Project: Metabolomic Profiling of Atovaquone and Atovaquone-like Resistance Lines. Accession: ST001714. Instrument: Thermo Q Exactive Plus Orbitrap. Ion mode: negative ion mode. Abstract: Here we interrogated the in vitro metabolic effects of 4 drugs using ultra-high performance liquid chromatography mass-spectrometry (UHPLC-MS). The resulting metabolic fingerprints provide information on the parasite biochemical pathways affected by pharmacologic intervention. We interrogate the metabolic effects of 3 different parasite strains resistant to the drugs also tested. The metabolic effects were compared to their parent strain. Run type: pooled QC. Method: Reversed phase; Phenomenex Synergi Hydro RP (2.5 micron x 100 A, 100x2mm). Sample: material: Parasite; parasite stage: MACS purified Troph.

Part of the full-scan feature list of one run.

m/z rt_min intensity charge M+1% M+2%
191.092 13.84 3.5e5 - - -
334.072 13.84 1.6e5 - - -
185.082 13.85 4.5e5 - - -
197.080 13.85 1.4e5 - - -
199.098 13.86 2.4e5 1 12 22
223.020 13.87 4.4e5 1 6 -
290.197 13.87 1.9e5 1 17 -
251.051 13.87 1.8e5 - - -
257.101 13.87 1.2e5 - - -
327.038 13.87 1.1e5 - - -
313.129 13.87 1.0e5 - - -
168.981 13.88 1.7e5 - - -
260.150 13.89 4.0e5 1 15 -
138.056 13.89 1.5e5 - - -
211.098 13.89 1.5e5 - - -
153.015 13.89 1.3e5 - - -
200.129 13.90 3.0e5 1 11 -
175.061 13.90 2.2e5 - - -
213.075 13.90 1.8e5 - - -
376.100 13.91 1.2e5 - - -
298.970 13.93 5.2e5 1 7 -
138.985 13.93 3.7e5 - - -
189.094 13.93 3.2e5 1 9 -
374.956 13.93 2.4e5 - - -
304.213 13.93 2.4e5 1 18 -
402.046 13.93 1.9e5 - - -
554.984 13.93 1.8e5 1 15 -
215.093 13.93 1.5e5 - - -
152.039 13.93 1.1e5 - - -
362.084 13.93 1.0e5 - - -
317.099 13.94 5.0e5 1 14 -
287.088 13.94 1.8e5 - - -
726.000 13.94 1.2e5 - - -
704.018 13.95 6.9e5 1 19 5
191.090 13.95 5.1e5 - - -
115.076 13.95 1.3e5 - - -
203.093 13.95 9.7e4 - - -
523.990 13.96 5.0e5 1 10 -
291.181 13.96 4.7e5 1 17 -
313.163 13.96 3.0e5 1 16 -
